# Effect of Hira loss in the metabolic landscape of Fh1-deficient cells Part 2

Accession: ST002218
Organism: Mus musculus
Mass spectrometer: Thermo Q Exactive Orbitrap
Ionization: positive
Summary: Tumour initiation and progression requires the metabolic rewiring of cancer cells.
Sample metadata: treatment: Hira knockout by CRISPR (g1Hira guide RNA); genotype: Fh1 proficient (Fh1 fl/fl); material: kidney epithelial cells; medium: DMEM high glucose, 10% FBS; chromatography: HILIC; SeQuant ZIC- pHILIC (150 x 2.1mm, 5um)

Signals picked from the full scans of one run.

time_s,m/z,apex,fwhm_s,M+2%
653,637.157,1.1e6,20,-
654,308.076,1.2e6,12,-
654,148.053,1.1e6,12,-
655,83.060,2.1e6,14,-
655,102.128,1.8e6,14,-
655,227.114,1.2e6,12,-
656,84.044,9.7e6,10,-
656,216.063,4.4e6,10,-
656,148.054,2.3e6,7,-
658,171.076,7.0e6,10,-
658,149.057,1.4e6,10,-
659,148.060,3.6e8,10,1
659,130.050,1.0e8,11,1
659,102.055,1.6e7,10,-
660,330.073,6.2e6,20,4
660,359.148,2.3e6,12,-
661,212.091,2.8e6,15,-
664,176.103,3.4e6,4,-
664,233.077,2.0e6,7,-
665,249.108,1.3e7,9,-
665,159.076,3.1e6,7,-
666,83.060,2.1e6,7,-
668,491.157,2.2e6,12,-
668,102.128,1.8e6,11,-
670,184.080,6.9e6,19,-
670,306.129,4.1e6,10,-
671,578.227,4.4e6,17,-
671,125.000,3.8e6,20,-
671,134.045,2.5e6,4,-
671,98.984,2.2e6,29,-
672,184.073,1.6e9,16,1
672,550.206,9.2e6,9,2
672,367.163,1.1e6,16,-
675,367.139,1.5e8,16,2
675,184.065,1.3e7,15,-
675,185.071,5.7e6,16,-
675,184.047,3.8e6,14,-
675,184.007,3.6e6,14,-
675,79.021,1.2e6,88,-
676,184.067,1.3e7,16,-
676,134.045,1.2e7,9,-
676,262.051,7.3e6,29,-
676,184.062,4.2e6,19,-
676,184.087,2.6e6,15,-
676,88.039,1.4e6,7,-
677,184.097,3.4e6,10,-
677,120.102,2.8e6,5,-
677,184.055,1.7e6,10,-
677,102.091,1.2e6,20,-
679,427.106,2.7e6,24,-
679,360.150,1.4e6,22,-
682,389.121,1.4e6,24,-
684,395.161,1.4e7,31,4
684,245.113,6.8e6,10,-
684,428.179,4.0e6,9,-
685,343.123,1.4e6,21,-
686,365.105,1.3e6,11,-
687,206.055,4.0e6,34,-
687,146.165,2.0e6,7,-
687,102.128,1.9e6,16,-
690,582.210,1.3e6,9,-
691,83.060,1.7e6,21,-
696,205.082,5.1e6,9,-
698,98.984,1.4e6,14,-
699,132.077,2.7e6,5,-
699,258.110,1.1e6,5,-
700,231.097,3.7e6,10,-
704,399.144,2.2e7,18,4
704,146.165,3.0e6,19,-
705,234.077,1.4e7,8,4
705,250.051,1.4e6,8,-
705,445.165,1.3e6,8,-
706,156.077,2.0e6,10,-
708,171.113,7.6e6,10,-
709,147.076,3.0e6,29,-
709,519.179,1.5e6,20,11
710,276.119,2.2e6,7,-
714,212.043,5.5e7,9,1
714,423.131,7.5e6,9,3
714,423.079,4.9e6,9,2
714,132.077,3.8e6,7,-
714,395.109,2.5e6,9,-
714,634.114,1.5e6,7,-
714,625.115,1.2e6,10,-
715,212.095,1.2e8,49,5
715,608.089,4.6e6,11,6
715,204.087,1.5e6,10,-
721,171.113,6.9e6,18,-
723,104.071,4.6e6,40,-
723,83.060,1.5e6,77,-
723,315.158,1.5e6,39,-
724,399.144,3.2e6,10,4
724,190.107,1.8e6,328,-
724,114.091,1.2e6,24,-
726,104.107,2.4e7,10,-
728,131.118,2.2e6,13,-
728,136.062,2.0e6,16,-
728,147.076,1.9e6,16,-
728,114.091,1.5e6,340,-
728,105.110,1.3e6,13,-
730,428.036,4.8e6,22,2
730,335.073,1.2e6,8,-
733,104.107,2.4e7,9,-
733,416.860,2.4e6,23,-
734,98.984,2.1e6,19,-
737,223.075,5.3e6,10,5
739,171.113,5.1e6,9,-
739,706.082,1.2e6,48,-
744,617.948,2.0e6,48,-
744,617.822,1.8e6,36,-
745,618.073,2.0e6,44,-
748,265.112,2.1e6,24,5
748,706.225,1.2e6,52,-
748,705.939,1.2e6,37,-
756,191.066,1.6e6,9,-
756,618.198,1.5e6,48,-
764,584.089,5.5e6,10,4
764,405.009,3.9e6,10,3
764,422.036,2.2e6,10,-
764,589.044,1.5e6,10,-
764,242.642,1.4e6,10,-
766,171.113,5.9e6,29,-
768,186.016,2.1e6,9,-
773,427.095,1.4e6,8,9
774,171.113,5.6e6,10,-
776,212.095,1.3e8,80,1
777,508.003,2.0e7,18,3
778,136.062,4.0e6,18,-
780,214.091,5.9e6,82,-
780,194.085,5.4e6,302,5
783,171.113,5.5e6,5,-
788,529.987,1.4e6,29,-
792,171.113,5.6e6,11,-
792,83.060,1.3e6,215,-
801,613.159,2.5e6,9,8
806,203.150,2.9e6,13,-
811,263.087,2.5e6,8,-
821,171.113,5.8e6,42,-
825,502.002,2.8e6,18,5
825,484.975,1.6e6,20,5
836,189.160,3.0e6,11,-
849,483.992,1.2e6,25,-
853,171.113,5.6e6,16,-
854,137.071,1.4e7,13,-
854,102.128,1.9e6,238,-
859,171.113,5.4e6,6,-
863,598.068,1.3e6,10,7
871,161.128,1.6e6,13,-
872,188.139,1.5e6,13,-
882,171.113,5.1e6,10,-
887,246.181,3.8e6,13,-
896,171.113,5.3e6,10,-
913,171.113,5.4e6,33,-
915,423.183,1.4e6,15,-
916,147.113,2.2e7,11,-
916,358.200,1.1e7,11,4
916,130.086,9.7e6,11,-
916,146.165,3.2e6,14,-
916,148.116,1.4e6,11,-
930,175.119,6.5e6,4,-
938,175.119,6.8e7,8,-
942,386.207,5.9e6,15,4
942,176.122,5.2e6,15,-
942,171.113,5.1e6,10,-
971,171.113,5.3e6,28,-
977,146.165,2.2e6,23,-
983,171.113,5.2e6,11,-
998,171.113,5.3e6,22,-
1008,239.139,2.3e6,383,-
1019,171.113,5.3e6,31,-
1048,102.128,1.9e6,115,-
1050,171.113,5.5e6,14,-
1050,146.165,4.5e6,75,-
1058,171.113,5.1e6,13,-
1058,234.077,5.0e6,199,-
1069,128.953,2.6e8,5,-
1070,212.033,2.0e6,19,-
1073,128.969,1.2e6,19,-
1073,128.938,1.2e6,12,-
1074,212.936,4.2e6,15,-
1075,274.910,7.2e7,15,1
1075,168.946,5.7e7,16,1
1075,340.882,2.9e7,15,3
1075,380.874,1.7e7,14,2
1075,486.865,9.1e6,14,4
1075,570.847,7.2e6,12,5
1075,632.847,6.5e6,12,5
1075,486.839,5.7e6,12,4
1075,552.811,5.3e6,12,5
1075,314.903,3.6e6,12,-
1075,530.829,3.4e6,12,4
1075,636.793,3.0e6,11,-
1075,698.793,2.3e6,11,-
1075,420.867,1.8e6,12,-
1075,592.803,1.7e6,14,-
1075,782.776,1.5e6,11,-
1075,720.775,1.5e6,11,-
1075,229.141,1.5e6,25,-
1075,354.895,1.3e6,12,-
1075,442.901,1.2e6,15,-
